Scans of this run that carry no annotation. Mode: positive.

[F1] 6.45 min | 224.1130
m/z 209.1209: 100
m/z 208.1131: 42
m/z 195.1042: 12
m/z 181.0909: 11
m/z 97.9707: 9
m/z 194.0954: 9
m/z 210.1220: 7
m/z 167.0729: 5
m/z 196.1222: 3
m/z 155.0952: 3
m/z 182.0956: 3
m/z 196.1131: 3
m/z 224.1122: 2
m/z 156.0821: 2
m/z 197.1086: 2
m/z 148.0187: 2
m/z 166.0712: 2
m/z 117.0587: 2
m/z 121.1134: 2
m/z 95.0911: 2
m/z 124.9985: 2
m/z 149.0268: 2
m/z 210.1361: 2
m/z 189.0746: 2
m/z 135.1209: 2
m/z 183.0819: 2
m/z 194.1061: 2
m/z 168.0749: 2

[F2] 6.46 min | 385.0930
m/z 358.1115: 100
m/z 359.1133: 28
m/z 358.1324: 10
m/z 322.2820: 8
m/z 359.7887: 7
m/z 120.0866: 5
m/z 216.1463: 5

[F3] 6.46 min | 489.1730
m/z 283.1295: 100
m/z 371.1372: 50
m/z 160.0787: 41
m/z 246.1180: 37
m/z 432.1742: 27
m/z 230.0838: 24
m/z 130.0659: 21
m/z 150.0298: 17
m/z 262.1093: 15
m/z 284.1236: 14
m/z 301.1517: 14
m/z 441.1439: 14
m/z 184.1663: 13
m/z 414.2010: 13
m/z 435.2230: 12
m/z 417.8469: 12
m/z 372.1242: 12
m/z 300.1578: 12
m/z 336.2198: 12
m/z 247.0820: 11
m/z 381.2000: 11
m/z 466.7667: 11
m/z 144.1029: 11
m/z 177.0623: 10
m/z 250.2263: 10
m/z 284.1445: 10
m/z 273.0994: 10
m/z 365.1595: 9

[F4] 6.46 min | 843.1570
m/z 385.2108: 100
m/z 693.5199: 29
m/z 386.2133: 26
m/z 748.4373: 26
m/z 709.1619: 22
m/z 747.4437: 20
m/z 593.8483: 18
m/z 386.1996: 13
m/z 387.2080: 12
m/z 288.1626: 11
m/z 694.3780: 11
m/z 650.3981: 10
m/z 185.1271: 10
m/z 629.2953: 9
m/z 175.1118: 8
m/z 403.1298: 8
m/z 595.3538: 8
m/z 642.3585: 8
m/z 698.4367: 8
m/z 534.1581: 7
m/z 555.2645: 7
m/z 796.2292: 7
m/z 814.3677: 7
m/z 797.3944: 7
m/z 837.8150: 6
m/z 451.1996: 6
m/z 474.3456: 6
m/z 684.7766: 6

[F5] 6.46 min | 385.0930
m/z 358.1162: 100
m/z 358.1309: 25
m/z 359.1131: 16
m/z 345.1613: 16
m/z 239.0796: 10
m/z 357.1380: 10
m/z 112.0839: 9
m/z 357.1132: 9
m/z 102.0618: 9
m/z 358.0880: 8
m/z 299.1615: 8
m/z 149.0302: 7
m/z 149.0238: 6
m/z 223.1414: 6
m/z 324.1435: 6
m/z 109.0286: 5
m/z 145.1385: 5
m/z 117.0778: 5
m/z 238.1273: 5
m/z 356.1213: 5
m/z 367.0711: 5

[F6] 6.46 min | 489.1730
m/z 213.1880: 100
m/z 300.1520: 88
m/z 432.1719: 78
m/z 372.1390: 66
m/z 283.1198: 65
m/z 341.2435: 56
m/z 328.0951: 52
m/z 334.0942: 51
m/z 184.1734: 47
m/z 143.0742: 46
m/z 371.1359: 44
m/z 417.1581: 44
m/z 428.3358: 43
m/z 230.0771: 43
m/z 489.1731: 42
m/z 398.1342: 40
m/z 191.1084: 38
m/z 300.1677: 38
m/z 403.1809: 38
m/z 458.1736: 38
m/z 147.0561: 37
m/z 398.3234: 37
m/z 457.1647: 37
m/z 189.1039: 36
m/z 291.1066: 36
m/z 229.0697: 35
m/z 429.2623: 35
m/z 385.2400: 35

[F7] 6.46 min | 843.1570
m/z 385.2095: 100
m/z 733.7870: 31
m/z 747.4448: 26
m/z 791.7364: 22
m/z 415.7062: 22
m/z 642.2204: 21
m/z 448.3154: 19
m/z 549.2514: 19
m/z 621.4000: 17
m/z 423.2544: 16
m/z 460.2523: 16
m/z 593.3324: 14
m/z 485.2581: 14
m/z 386.2138: 14
m/z 825.2110: 14
m/z 748.4515: 13
m/z 431.1422: 13
m/z 300.0911: 13
m/z 480.2912: 12
m/z 288.1596: 12
m/z 311.1837: 12
m/z 640.2620: 12
m/z 811.2665: 12
m/z 175.1261: 11
m/z 657.1212: 11
m/z 804.9384: 11
m/z 835.4728: 11

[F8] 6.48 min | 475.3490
m/z 114.0898: 100
m/z 123.0804: 87
m/z 257.0990: 68
m/z 444.1360: 61
m/z 447.2200: 46
m/z 318.7625: 45
m/z 107.0878: 41
m/z 117.0615: 39
m/z 135.0780: 35
m/z 198.1552: 35
m/z 343.1185: 35
m/z 459.2446: 33
m/z 125.0984: 32
m/z 457.2743: 32
m/z 138.0938: 31
m/z 102.0618: 30
m/z 359.1613: 29
m/z 207.0711: 28
m/z 218.0833: 28
m/z 269.1198: 27
m/z 284.1265: 27
m/z 302.1121: 26
m/z 187.1591: 26
m/z 266.2095: 26
m/z 226.1460: 25
m/z 296.1266: 25
m/z 372.2258: 25
m/z 415.6942: 25

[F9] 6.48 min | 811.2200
m/z 811.2258: 100
m/z 439.2619: 3
m/z 123.0869: 3
m/z 541.1155: 3
m/z 629.1772: 3
m/z 650.3381: 3
m/z 716.4736: 2
m/z 805.3241: 2
m/z 611.4124: 2
m/z 675.1939: 2
m/z 745.1039: 2
m/z 160.0824: 2
m/z 640.3329: 2
m/z 160.0757: 2
m/z 207.0684: 2
m/z 553.4122: 2
m/z 130.0664: 2
m/z 449.2404: 2
m/z 513.1973: 2
m/z 659.1205: 2
m/z 433.2958: 2
m/z 220.0821: 2
m/z 715.0782: 2
m/z 257.0600: 2
m/z 684.1320: 2
m/z 756.2908: 2
m/z 337.0877: 2
m/z 346.1120: 2

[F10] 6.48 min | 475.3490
m/z 114.0923: 100
m/z 184.1865: 61
m/z 458.2303: 55
m/z 415.2879: 45
m/z 317.2126: 41
m/z 427.1695: 39
m/z 397.2318: 38
m/z 276.1702: 37
m/z 340.2067: 36
m/z 210.1375: 35
m/z 360.6811: 33
m/z 256.1033: 32
m/z 386.1530: 31
m/z 415.2387: 31
m/z 245.0470: 30
m/z 304.2133: 30
m/z 445.1910: 30
m/z 165.0889: 27
m/z 457.1925: 27
m/z 351.1501: 26
m/z 439.1713: 25
m/z 305.2703: 25
m/z 207.0721: 24
m/z 458.1419: 24
m/z 208.1434: 24
m/z 164.1174: 23
m/z 184.1768: 23
m/z 412.1526: 23

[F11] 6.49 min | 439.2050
m/z 265.1079: 100
m/z 277.1849: 75
m/z 439.2079: 40
m/z 380.1520: 37
m/z 251.0942: 25
m/z 277.1697: 25
m/z 207.0648: 25
m/z 351.1945: 23
m/z 119.0871: 22
m/z 239.1125: 19
m/z 209.1757: 19
m/z 257.1014: 19
m/z 196.1777: 17
m/z 336.1632: 17
m/z 196.1371: 16
m/z 133.1062: 16
m/z 195.1176: 16
m/z 357.1624: 16
m/z 168.1397: 16
m/z 339.1877: 14
m/z 278.1941: 14
m/z 221.0908: 14
m/z 149.0291: 13
m/z 210.1535: 13
m/z 209.1587: 13
m/z 398.1982: 13
m/z 146.0638: 13
m/z 254.2041: 12

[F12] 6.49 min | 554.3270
m/z 184.0709: 100
m/z 184.0809: 91
m/z 104.1040: 60
m/z 104.1132: 59
m/z 160.0771: 53
m/z 536.3422: 51
m/z 554.3242: 36
m/z 135.0779: 31
m/z 310.2412: 31
m/z 135.0866: 29
m/z 160.0880: 29
m/z 379.1072: 20
m/z 86.1019: 19
m/z 152.0509: 19
m/z 388.8138: 19
m/z 396.1682: 18
m/z 537.3387: 18
m/z 198.1492: 18
m/z 409.1844: 16
m/z 461.1551: 15
m/z 450.1499: 15
m/z 265.1001: 15
m/z 310.2537: 15
m/z 523.2166: 14
m/z 239.1720: 14
m/z 337.1200: 14
m/z 231.0881: 13
m/z 513.2626: 13

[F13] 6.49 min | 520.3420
m/z 253.2194: 100
m/z 363.1600: 91
m/z 265.1147: 80
m/z 249.2011: 79
m/z 451.8700: 74
m/z 245.1326: 62
m/z 295.1238: 62
m/z 374.2715: 62
m/z 265.0999: 58
m/z 489.2260: 58
m/z 459.2426: 55
m/z 159.0619: 53
m/z 181.0546: 52
m/z 391.1844: 50
m/z 201.0303: 49
m/z 439.0166: 49
m/z 313.0939: 48
m/z 207.0655: 47
m/z 340.2776: 47
m/z 253.1285: 46
m/z 430.1587: 46
m/z 447.1792: 46
m/z 477.2730: 44
m/z 239.1767: 43
m/z 181.0848: 42
m/z 427.3055: 42
m/z 312.1014: 40
m/z 456.2518: 40

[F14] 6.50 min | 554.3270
m/z 184.0740: 100
m/z 104.1076: 68
m/z 184.0820: 28
m/z 104.1158: 28
m/z 365.3111: 18
m/z 160.0724: 15
m/z 510.1842: 14
m/z 536.3281: 14
m/z 349.1740: 13
m/z 375.1615: 12
m/z 271.0895: 12
m/z 335.1293: 12
m/z 258.1402: 11
m/z 257.1146: 11
m/z 461.1254: 11
m/z 135.0798: 11
m/z 518.3375: 10
m/z 200.0744: 10
m/z 360.3145: 10
m/z 469.0956: 10
m/z 441.2647: 10
m/z 492.2170: 10
m/z 314.1554: 9
m/z 367.0942: 9
m/z 273.0940: 9
m/z 547.3171: 9
m/z 394.1564: 9
m/z 510.2413: 8

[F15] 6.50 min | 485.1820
m/z 295.1309: 100
m/z 469.1662: 86
m/z 160.0762: 73
m/z 378.1574: 51
m/z 83.0576: 48
m/z 195.1098: 42
m/z 137.0770: 42
m/z 443.2174: 41
m/z 299.1228: 39
m/z 455.1831: 36
m/z 413.1625: 34
m/z 381.2553: 32
m/z 313.1259: 30
m/z 263.1469: 30
m/z 295.1096: 30
m/z 191.1498: 29
m/z 305.1508: 29
m/z 314.1517: 29
m/z 468.2271: 29
m/z 296.6765: 28
m/z 445.2766: 28
m/z 281.1101: 28
m/z 299.1041: 28
m/z 381.1608: 28
m/z 210.1273: 27
m/z 286.1156: 27
m/z 357.1732: 27
m/z 380.1704: 27

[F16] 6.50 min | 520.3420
m/z 121.0718: 100
m/z 160.0749: 85
m/z 494.2233: 71
m/z 474.7346: 65
m/z 408.1311: 58
m/z 181.0903: 53
m/z 184.0825: 53
m/z 291.1956: 50
m/z 300.1417: 50
m/z 109.0815: 49
m/z 440.1342: 49
m/z 307.1571: 46
m/z 241.1717: 45
m/z 419.2070: 44
m/z 274.2065: 41
m/z 425.2965: 41
m/z 228.0687: 40
m/z 236.2298: 40
m/z 450.2025: 40
m/z 503.3002: 40
m/z 299.1190: 38
m/z 258.1261: 36
m/z 296.2557: 35
m/z 349.1959: 35
m/z 511.0977: 35
m/z 329.1187: 33
m/z 406.1799: 33
m/z 445.7687: 33

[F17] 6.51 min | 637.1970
m/z 475.1579: 100
m/z 476.1651: 17
m/z 476.1433: 11
m/z 629.9717: 6
m/z 358.0981: 6
m/z 619.3421: 6
m/z 130.0690: 5
m/z 594.3180: 4
m/z 476.3245: 4
m/z 161.0873: 4
m/z 602.2084: 4
m/z 611.2306: 3
m/z 400.2188: 3
m/z 482.3926: 3
m/z 198.1512: 3
m/z 529.1758: 3
m/z 477.1370: 3
m/z 403.8348: 3
m/z 503.2302: 3
m/z 629.9912: 3
m/z 114.0925: 3
m/z 315.1794: 3
m/z 159.1182: 3
m/z 387.1748: 3
m/z 392.2987: 3
m/z 322.2663: 3
m/z 358.1145: 3
m/z 440.1097: 3

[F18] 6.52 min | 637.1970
m/z 475.1592: 100
m/z 476.1668: 35
m/z 303.2504: 13
m/z 176.0854: 12
m/z 537.9355: 9
m/z 561.7767: 8
m/z 619.1231: 8
m/z 538.4130: 8
m/z 546.3035: 8
m/z 200.1408: 8
m/z 627.9800: 8
m/z 477.7382: 8
m/z 350.1018: 8
m/z 576.2743: 7
m/z 475.1219: 6
m/z 160.0770: 6
m/z 127.0466: 6
m/z 175.1257: 5
m/z 251.1029: 5
m/z 294.1018: 5
m/z 591.2490: 5
m/z 596.1860: 5
m/z 619.2136: 5
m/z 565.9559: 5
m/z 130.0621: 5
m/z 429.3183: 5
m/z 571.9318: 5
m/z 537.4134: 5

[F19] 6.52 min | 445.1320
m/z 429.1233: 100
m/z 430.1344: 61
m/z 160.0765: 25
m/z 430.1138: 18
m/z 384.1369: 16
m/z 259.1500: 15
m/z 400.1394: 15
m/z 427.2238: 15
m/z 384.1225: 14
m/z 196.1461: 13
m/z 188.0865: 12
m/z 431.1271: 10
m/z 401.1489: 10
m/z 428.1630: 10
m/z 277.0980: 9
m/z 341.2217: 9
m/z 378.1381: 9
m/z 414.1592: 9
m/z 276.1617: 9
m/z 129.0691: 8
m/z 247.0862: 8
m/z 132.1038: 8
m/z 143.0894: 8
m/z 359.1759: 8
m/z 385.1265: 8
m/z 120.0412: 8
m/z 137.0986: 8
m/z 142.0557: 8

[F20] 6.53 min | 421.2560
m/z 339.2072: 100
m/z 257.1279: 61
m/z 340.2089: 17
m/z 149.0245: 15
m/z 240.1044: 14
m/z 239.1196: 12
m/z 212.1075: 12
m/z 258.1331: 10
m/z 277.0663: 7
m/z 189.0520: 5
m/z 277.0816: 4
m/z 247.0987: 4
m/z 212.1214: 3
m/z 207.0643: 2
m/z 127.0406: 2
m/z 241.1130: 2
m/z 189.0638: 2
m/z 207.0753: 2
m/z 165.1287: 2
m/z 321.2090: 2
m/z 304.1277: 2
m/z 133.0245: 2
m/z 135.0855: 2
m/z 160.0789: 2
m/z 223.0280: 2
m/z 355.0717: 1
m/z 206.1571: 1
m/z 151.0547: 1

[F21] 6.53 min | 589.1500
m/z 473.1559: 100
m/z 184.0813: 62
m/z 422.3482: 44
m/z 372.2096: 33
m/z 460.8547: 32
m/z 135.0835: 32
m/z 104.1111: 29
m/z 160.0880: 27
m/z 344.1256: 27
m/z 457.2237: 27
m/z 135.0930: 25
m/z 526.2656: 25
m/z 321.0735: 23
m/z 443.1945: 23
m/z 450.8548: 23
m/z 572.2198: 22
m/z 289.1108: 21
m/z 424.2546: 21
m/z 263.1243: 21
m/z 580.9402: 21
m/z 290.0667: 20
m/z 381.1634: 19
m/z 437.1916: 19
m/z 381.1365: 19
m/z 525.4163: 19
m/z 114.0952: 18
m/z 160.0742: 18
m/z 430.2562: 18

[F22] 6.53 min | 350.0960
m/z 174.0943: 100
m/z 256.1077: 28
m/z 143.0808: 23
m/z 288.0885: 23
m/z 158.0624: 22
m/z 202.0912: 21
m/z 256.0949: 19
m/z 232.1046: 19
m/z 172.0740: 18
m/z 123.0436: 17
m/z 202.0687: 16
m/z 250.1026: 15
m/z 175.1182: 15
m/z 130.0692: 15
m/z 154.0678: 14
m/z 185.0586: 14
m/z 239.0968: 14
m/z 194.0753: 13
m/z 170.0706: 13
m/z 263.1373: 13
m/z 81.0635: 13
m/z 314.2573: 12
m/z 207.0724: 12
m/z 265.1838: 12
m/z 277.1487: 12
m/z 184.1312: 11
m/z 332.2295: 11
m/z 112.1142: 11

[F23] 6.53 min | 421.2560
m/z 339.2081: 100
m/z 257.1298: 69
m/z 149.0233: 18
m/z 240.1041: 15
m/z 207.0661: 14
m/z 212.1076: 13
m/z 277.0715: 12
m/z 258.1335: 10
m/z 189.0558: 8
m/z 340.2211: 7
m/z 340.2063: 7
m/z 239.1183: 6
m/z 212.1155: 4
m/z 189.0653: 4
m/z 239.1315: 3
m/z 247.0967: 2
m/z 189.0478: 2
m/z 403.2207: 2
m/z 380.1964: 2
m/z 127.0428: 2
m/z 278.0742: 1
m/z 266.1227: 1
m/z 296.7592: 1
m/z 335.1155: 1
m/z 197.1102: 1
m/z 230.1163: 1
m/z 265.1053: 1
m/z 160.0779: 1

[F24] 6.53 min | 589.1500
m/z 473.1645: 100
m/z 160.0770: 77
m/z 474.1635: 64
m/z 258.1798: 46
m/z 426.1982: 36
m/z 463.8771: 30
m/z 135.0790: 29
m/z 571.1560: 28
m/z 299.1375: 27
m/z 538.6025: 26
m/z 489.3868: 25
m/z 575.2954: 24
m/z 133.0450: 24
m/z 194.1270: 24
m/z 489.8627: 24
m/z 530.2418: 24
m/z 549.7802: 22
m/z 390.3039: 22
m/z 514.2108: 21
m/z 317.2043: 19
m/z 375.1234: 19
m/z 423.3090: 19
m/z 177.1134: 19
m/z 209.1234: 19
m/z 414.7563: 18
m/z 559.2281: 18
m/z 223.1398: 17
m/z 209.1711: 17

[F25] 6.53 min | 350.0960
m/z 174.0921: 100
m/z 173.0947: 55
m/z 135.1270: 53
m/z 144.0917: 50
m/z 257.1007: 50
m/z 256.0950: 49
m/z 161.0939: 47
m/z 177.0956: 39
m/z 269.0934: 36
m/z 291.1587: 36
m/z 202.0897: 34
m/z 156.1467: 32
m/z 286.1992: 32
m/z 182.0917: 30
m/z 260.0951: 29
m/z 131.0927: 28
m/z 149.0334: 28
m/z 227.0928: 27
m/z 241.0052: 27
m/z 161.1204: 27
m/z 168.0858: 27
m/z 198.0949: 27
m/z 279.1541: 27
m/z 310.2050: 27
m/z 151.0893: 26
m/z 105.0730: 25
m/z 131.0681: 25
m/z 225.1523: 25

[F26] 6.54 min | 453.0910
m/z 229.0493: 100
m/z 207.0661: 91
m/z 149.0289: 30
m/z 149.0208: 25
m/z 171.0107: 16
m/z 208.0704: 9
m/z 150.0346: 9
m/z 171.0005: 6
m/z 323.2317: 6
m/z 109.0395: 5
m/z 270.1538: 4
m/z 274.1198: 4
m/z 339.1740: 4
m/z 435.2354: 4
m/z 114.0909: 4
m/z 230.0501: 3
m/z 158.0978: 3
m/z 230.0581: 3
m/z 130.0631: 3
m/z 436.3632: 3
m/z 172.0822: 3
m/z 421.1581: 3
m/z 389.1323: 2
m/z 86.0960: 2
m/z 195.1013: 2
m/z 140.0506: 2
m/z 265.1029: 2
m/z 240.1205: 2

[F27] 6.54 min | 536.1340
m/z 293.1007: 100
m/z 505.1360: 31
m/z 506.1414: 20
m/z 222.0542: 10
m/z 296.0657: 10
m/z 253.0451: 9
m/z 160.0721: 8
m/z 307.2145: 8
m/z 209.0488: 7
m/z 114.0910: 7
m/z 201.0415: 7
m/z 254.0500: 6
m/z 421.1634: 6
m/z 192.0446: 6
m/z 311.1297: 6
m/z 294.1059: 5
m/z 243.0585: 5
m/z 325.1153: 5
m/z 267.0674: 5
m/z 355.1993: 5
m/z 305.1142: 5
m/z 417.2059: 5
m/z 343.1045: 4
m/z 425.0665: 4
m/z 253.0300: 4
m/z 153.1317: 4
m/z 336.1926: 4
m/z 414.0775: 4

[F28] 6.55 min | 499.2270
m/z 455.2684: 100
m/z 160.0762: 35
m/z 413.2522: 24
m/z 456.2606: 21
m/z 251.1991: 14
m/z 499.2196: 11
m/z 398.3217: 10
m/z 481.3244: 9
m/z 265.1274: 7
m/z 397.3298: 7
m/z 458.2988: 7
m/z 308.2249: 7
m/z 309.2312: 6
m/z 396.1051: 6
m/z 369.1642: 6
m/z 456.2774: 6
m/z 278.2017: 5
m/z 317.2115: 5
m/z 322.6560: 5
m/z 372.2116: 5
m/z 171.1005: 5
m/z 193.0931: 5
m/z 258.1084: 5
m/z 300.1293: 5
m/z 401.1041: 5
m/z 403.1636: 4
m/z 198.1040: 4
m/z 388.6791: 4

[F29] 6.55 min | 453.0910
m/z 207.0680: 100
m/z 229.0465: 87
m/z 149.0234: 43
m/z 229.0555: 32
m/z 171.0077: 16
m/z 208.0711: 8
m/z 247.0593: 7
m/z 227.1768: 6
m/z 160.0734: 6
m/z 202.1152: 5
m/z 130.0695: 5
m/z 265.1076: 5
m/z 226.0923: 5
m/z 210.0924: 5
m/z 124.1202: 4
m/z 251.1588: 4
m/z 275.0796: 4
m/z 283.1275: 4
m/z 160.0835: 4
m/z 192.1397: 4
m/z 89.0609: 4
m/z 287.0980: 4
m/z 227.0958: 3
m/z 292.1534: 3
m/z 278.2280: 3
m/z 135.0485: 3
m/z 219.1056: 3
m/z 196.1754: 3

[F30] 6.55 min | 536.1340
m/z 293.1046: 100
m/z 505.1392: 91
m/z 293.0934: 51
m/z 294.1110: 38
m/z 160.0736: 32
m/z 506.1478: 22
m/z 492.3125: 19
m/z 409.2914: 17
m/z 253.0318: 17
m/z 483.7195: 16
m/z 419.1860: 16
m/z 322.2677: 15
m/z 267.1798: 14
m/z 89.0613: 13
m/z 252.2020: 13
m/z 478.1794: 13
m/z 519.3312: 13
m/z 184.0762: 13
m/z 114.0970: 13
m/z 237.1001: 13
m/z 381.1539: 12
m/z 518.3436: 12
m/z 278.1786: 11
m/z 86.0378: 11
m/z 279.1519: 11
m/z 521.3156: 11
m/z 198.0908: 11
m/z 476.3092: 11

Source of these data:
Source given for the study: cover crops
Preparation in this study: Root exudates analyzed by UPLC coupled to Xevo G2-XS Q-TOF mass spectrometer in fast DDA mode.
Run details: material: root exudate
Study: CoverCrop RootExudates LCMS/MS DDA
Repository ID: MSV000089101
